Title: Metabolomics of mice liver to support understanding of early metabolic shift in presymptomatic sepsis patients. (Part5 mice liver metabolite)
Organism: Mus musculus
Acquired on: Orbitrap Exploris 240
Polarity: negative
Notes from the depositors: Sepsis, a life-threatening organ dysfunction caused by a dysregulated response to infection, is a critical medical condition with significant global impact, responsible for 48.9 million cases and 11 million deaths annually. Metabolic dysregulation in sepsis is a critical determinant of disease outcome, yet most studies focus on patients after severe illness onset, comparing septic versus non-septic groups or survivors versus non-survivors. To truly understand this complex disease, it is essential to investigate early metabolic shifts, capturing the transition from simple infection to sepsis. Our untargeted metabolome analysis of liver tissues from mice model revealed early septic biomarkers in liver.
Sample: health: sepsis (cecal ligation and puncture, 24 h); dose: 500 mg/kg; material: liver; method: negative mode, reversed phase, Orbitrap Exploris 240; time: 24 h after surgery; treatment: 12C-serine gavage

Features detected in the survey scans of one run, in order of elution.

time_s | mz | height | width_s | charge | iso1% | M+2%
578 | 223.951 | 3.9e4 | 14 | - | - | -
578 | 204.897 | 3.3e4 | 17 | - | - | -
578 | 343.893 | 3.2e4 | 32 | - | - | -
578 | 690.751 | 3.0e4 | 7 | - | - | -
578 | 206.979 | 2.9e4 | 11 | - | - | -
579 | 289.895 | 4.4e4 | 37 | - | - | -
579 | 519.778 | 3.9e4 | 16 | - | - | -
579 | 236.920 | 3.5e4 | 11 | - | - | -
579 | 522.777 | 3.1e4 | 7 | - | - | -
579 | 294.954 | 4.9e4 | 137 | - | - | -
579 | 452.923 | 4.4e4 | 56 | - | - | -
579 | 248.922 | 3.6e4 | 3 | - | - | -
579 | 256.921 | 3.4e4 | 8 | - | - | -
579 | 450.842 | 3.2e4 | 9 | - | - | -
580 | 223.902 | 1.2e5 | 10 | - | - | -
580 | 478.777 | 5.3e4 | 99 | - | - | -
580 | 748.724 | 4.2e4 | 16 | - | - | -
580 | 541.824 | 3.9e4 | 13 | - | - | -
580 | 290.890 | 3.5e4 | 6 | - | - | -
580 | 221.843 | 2.8e4 | 7 | - | - | -
581 | 384.935 | 5.7e4 | 54 | - | - | -
581 | 141.936 | 3.9e4 | 9 | - | - | -
581 | 162.934 | 3.8e4 | 20 | - | - | -
581 | 426.103 | 3.2e4 | 5 | - | - | -
581 | 394.818 | 3.9e4 | 7 | - | - | -
582 | 187.889 | 3.7e4 | 8 | - | - | -
582 | 617.768 | 3.7e4 | 23 | - | - | -
582 | 84.991 | 3.1e4 | 4 | - | - | -
582 | 204.974 | 2.9e4 | 8 | - | - | -
582 | 493.819 | 2.8e4 | 3 | - | - | -
583 | 292.883 | 4.0e4 | 8 | - | - | -
583 | 756.740 | 3.8e4 | 8 | - | - | -
583 | 535.807 | 3.2e4 | 6 | - | - | -
583 | 418.846 | 2.9e4 | 10 | - | - | -
583 | 214.926 | 3.2e4 | 7 | - | - | -
583 | 309.174 | 2.9e4 | 8 | - | - | -
584 | 173.876 | 4.2e4 | 18 | - | - | -
584 | 216.870 | 3.9e4 | 11 | - | - | -
584 | 327.906 | 3.2e4 | 20 | - | - | -
585 | 398.887 | 4.0e4 | 49 | - | - | -
585 | 285.853 | 3.2e4 | 13 | - | - | -
585 | 348.839 | 4.4e4 | 15 | - | - | -
585 | 403.849 | 4.3e4 | 17 | - | - | -
585 | 544.819 | 4.2e4 | 25 | - | - | -
585 | 186.934 | 3.7e4 | 11 | - | - | -
585 | 262.858 | 2.9e4 | 11 | - | - | -
586 | 579.813 | 4.2e4 | 24 | - | - | -
586 | 417.849 | 3.7e4 | 14 | - | - | -
586 | 557.813 | 3.3e4 | 9 | - | - | -
586 | 320.834 | 3.2e4 | 5 | - | - | -
586 | 102.957 | 3.0e4 | 9 | - | - | -
586 | 290.890 | 2.8e4 | 5 | - | - | -
587 | 147.947 | 5.3e4 | 38 | - | - | -
587 | 260.917 | 4.6e4 | 43 | - | - | -
587 | 132.923 | 3.4e4 | 42 | - | - | -
587 | 385.164 | 3.3e4 | 6 | - | - | -
587 | 191.946 | 3.1e4 | 8 | - | - | -
587 | 223.901 | 1.1e5 | 7 | - | - | -
587 | 321.872 | 3.3e4 | 6 | - | - | -
587 | 288.936 | 3.3e4 | 5 | - | - | -
587 | 517.780 | 3.1e4 | 11 | - | - | -
587 | 494.815 | 3.0e4 | 14 | - | - | -
587 | 407.187 | 3.0e4 | 4 | - | - | -
588 | 219.951 | 1.2e5 | 10 | - | - | -
588 | 406.862 | 5.4e4 | 55 | - | - | -
588 | 597.790 | 3.7e4 | 9 | - | - | -
588 | 527.808 | 3.3e4 | 16 | - | - | -
589 | 556.720 | 4.3e4 | 36 | - | - | -
589 | 357.922 | 3.9e4 | 35 | - | - | -
589 | 187.873 | 3.3e4 | 5 | - | - | -
589 | 561.865 | 4.2e4 | 4 | - | - | -
589 | 624.707 | 3.9e4 | 20 | - | - | -
589 | 324.908 | 3.2e4 | 5 | - | - | -
590 | 362.941 | 5.6e4 | 98 | - | - | -
590 | 489.825 | 4.1e4 | 30 | - | - | -
590 | 355.850 | 3.5e4 | 32 | - | - | -
591 | 271.874 | 4.4e4 | 18 | - | - | -
591 | 171.947 | 3.4e4 | 6 | - | - | -
591 | 353.213 | 4.4e4 | 3 | - | - | -
591 | 330.827 | 3.2e4 | 7 | - | - | -
591 | 538.801 | 3.1e4 | 16 | - | - | -
591 | 641.778 | 2.8e4 | 4 | - | - | -
592 | 754.740 | 4.9e4 | 87 | - | - | -
592 | 251.915 | 3.8e4 | 30 | - | - | -
592 | 158.939 | 3.8e4 | 8 | - | - | -
592 | 285.853 | 3.5e4 | 8 | - | - | -
592 | 744.785 | 3.3e4 | 15 | - | - | -
592 | 102.934 | 7.5e4 | 11 | - | - | -
592 | 660.824 | 4.9e4 | 28 | - | - | -
592 | 350.858 | 3.9e4 | 7 | - | - | -
592 | 657.717 | 3.0e4 | 8 | - | - | -
592 | 678.797 | 3.0e4 | 7 | - | - | -
593 | 349.867 | 5.7e4 | 16 | - | - | -
593 | 126.874 | 4.9e4 | 164 | - | - | -
593 | 393.894 | 4.9e4 | 99 | - | - | -
593 | 224.909 | 4.6e4 | 66 | - | - | -
593 | 274.960 | 3.9e4 | 13 | - | - | -
593 | 188.888 | 3.8e4 | 19 | - | - | -
593 | 280.869 | 3.1e4 | 7 | - | - | -
593 | 152.978 | 2.9e4 | 4 | - | - | -
594 | 206.855 | 6.3e4 | 55 | - | - | -
594 | 610.810 | 5.0e4 | 83 | - | - | -
594 | 147.942 | 3.8e4 | 21 | - | - | -
594 | 306.908 | 3.7e4 | 14 | - | - | -
594 | 306.925 | 3.6e4 | 5 | - | - | -
594 | 766.695 | 3.2e4 | 7 | - | - | -
594 | 256.868 | 4.4e4 | 45 | - | - | -
594 | 214.880 | 3.2e4 | 7 | - | - | -
594 | 333.864 | 3.1e4 | 8 | - | - | -
595 | 679.705 | 3.0e4 | 9 | - | - | -
596 | 464.803 | 3.5e4 | 55 | - | - | -
596 | 320.834 | 3.4e4 | 21 | - | - | -
596 | 525.772 | 3.0e4 | 16 | - | - | -
596 | 241.914 | 6.6e4 | 15 | - | - | -
596 | 458.862 | 4.9e4 | 86 | - | - | -
596 | 248.922 | 4.5e4 | 15 | - | - | -
596 | 228.897 | 4.5e4 | 6 | - | - | -
596 | 171.947 | 4.2e4 | 6 | - | - | -
596 | 790.695 | 3.9e4 | 8 | - | - | -
596 | 114.949 | 3.6e4 | 11 | - | - | -
596 | 142.929 | 3.1e4 | 7 | - | - | -
597 | 223.902 | 1.1e5 | 7 | - | - | -
597 | 289.895 | 4.9e4 | 5 | - | - | -
598 | 186.934 | 3.8e4 | 23 | - | - | -
598 | 288.936 | 3.5e4 | 32 | - | - | -
598 | 219.951 | 1.2e5 | 8 | - | - | -
598 | 793.691 | 5.3e4 | 51 | - | - | -
598 | 672.780 | 5.0e4 | 78 | - | - | -
598 | 344.864 | 3.2e4 | 13 | - | - | -
598 | 206.979 | 3.0e4 | 20 | - | - | -
598 | 206.966 | 2.9e4 | 10 | - | - | -
599 | 619.017 | 5.7e4 | 3 | - | - | -
599 | 159.887 | 3.4e4 | 22 | - | - | -
599 | 100.953 | 3.2e4 | 8 | - | - | -
600 | 538.826 | 3.5e4 | 4 | - | - | -
600 | 454.135 | 3.5e4 | 7 | - | - | -
600 | 744.784 | 3.2e4 | 6 | - | - | -
600 | 136.906 | 3.6e4 | 93 | - | - | -
600 | 689.094 | 3.4e4 | 4 | - | - | -
600 | 538.801 | 3.4e4 | 5 | - | - | -
600 | 348.839 | 3.3e4 | 7 | - | - | -
601 | 407.187 | 1.4e5 | 5 | - | - | -
601 | 102.934 | 7.7e4 | 11 | - | - | -
601 | 553.118 | 4.4e4 | 5 | - | - | -
601 | 485.130 | 4.3e4 | 9 | - | - | -
601 | 424.177 | 4.1e4 | 5 | - | - | -
601 | 89.941 | 3.5e4 | 14 | - | - | -
602 | 564.331 | 6.3e4 | 3 | - | - | -
602 | 475.175 | 5.3e4 | 5 | - | - | -
602 | 212.921 | 4.5e4 | 45 | - | - | -
602 | 573.789 | 4.4e4 | 57 | - | - | -
602 | 624.755 | 4.3e4 | 42 | - | - | -
602 | 293.179 | 3.9e4 | 17 | - | - | -
602 | 365.884 | 3.9e4 | 9 | - | - | -
602 | 466.834 | 3.6e4 | 5 | - | - | -
602 | 519.778 | 3.5e4 | 12 | - | - | -
602 | 223.901 | 9.7e4 | 7 | - | - | -
602 | 380.069 | 4.5e4 | 3 | - | - | -
602 | 302.874 | 4.1e4 | 76 | - | - | -
602 | 451.808 | 4.1e4 | 63 | - | - | -
602 | 256.921 | 3.8e4 | 14 | - | - | -
602 | 553.876 | 2.8e4 | 15 | - | - | -
603 | 219.950 | 1.0e5 | 9 | - | - | -
603 | 390.098 | 8.7e4 | 3 | - | - | -
603 | 341.076 | 6.4e4 | 3 | - | - | -
603 | 463.890 | 4.7e4 | 18 | - | - | -
603 | 366.090 | 4.5e4 | 3 | - | - | -
603 | 376.119 | 4.4e4 | 3 | - | - | -
603 | 263.866 | 4.2e4 | 78 | - | - | -
603 | 452.923 | 3.6e4 | 16 | - | - | -
603 | 130.984 | 3.5e4 | 23 | - | - | -
603 | 422.231 | 3.3e4 | 6 | - | - | -
603 | 507.876 | 3.2e4 | 3 | - | - | -
603 | 644.850 | 3.0e4 | 4 | - | - | -
603 | 203.074 | 2.9e4 | 8 | - | - | -
604 | 384.874 | 4.2e4 | 14 | - | - | -
604 | 483.792 | 3.6e4 | 11 | - | - | -
604 | 367.877 | 3.3e4 | 9 | - | - | -
604 | 159.008 | 3.1e4 | 11 | - | - | -
604 | 464.164 | 3.3e4 | 19 | - | - | -
604 | 321.872 | 3.1e4 | 6 | - | - | -
604 | 244.884 | 3.0e4 | 5 | - | - | -
604 | 126.905 | 2.8e4 | 7 | - | - | -
604 | 414.851 | 2.8e4 | 5 | - | - | -
605 | 390.872 | 5.6e4 | 70 | - | - | -
605 | 308.864 | 4.0e4 | 18 | - | - | -
605 | 690.750 | 3.4e4 | 9 | - | - | -
605 | 328.890 | 3.1e4 | 5 | - | - | -
606 | 198.932 | 4.6e4 | 109 | - | - | -
606 | 83.931 | 4.2e4 | 4 | - | - | -
606 | 550.799 | 3.4e4 | 30 | - | - | -
606 | 309.174 | 2.9e4 | 13 | - | - | -
606 | 241.914 | 5.3e4 | 9 | - | - | -
606 | 284.878 | 5.0e4 | 9 | - | - | -
606 | 162.934 | 4.4e4 | 20 | - | - | -
606 | 165.894 | 3.6e4 | 6 | - | - | -
606 | 397.139 | 3.1e4 | 7 | - | - | -
606 | 437.814 | 3.0e4 | 15 | - | - | -
607 | 102.934 | 7.2e4 | 4 | - | - | -
607 | 191.932 | 4.9e4 | 9 | - | - | -
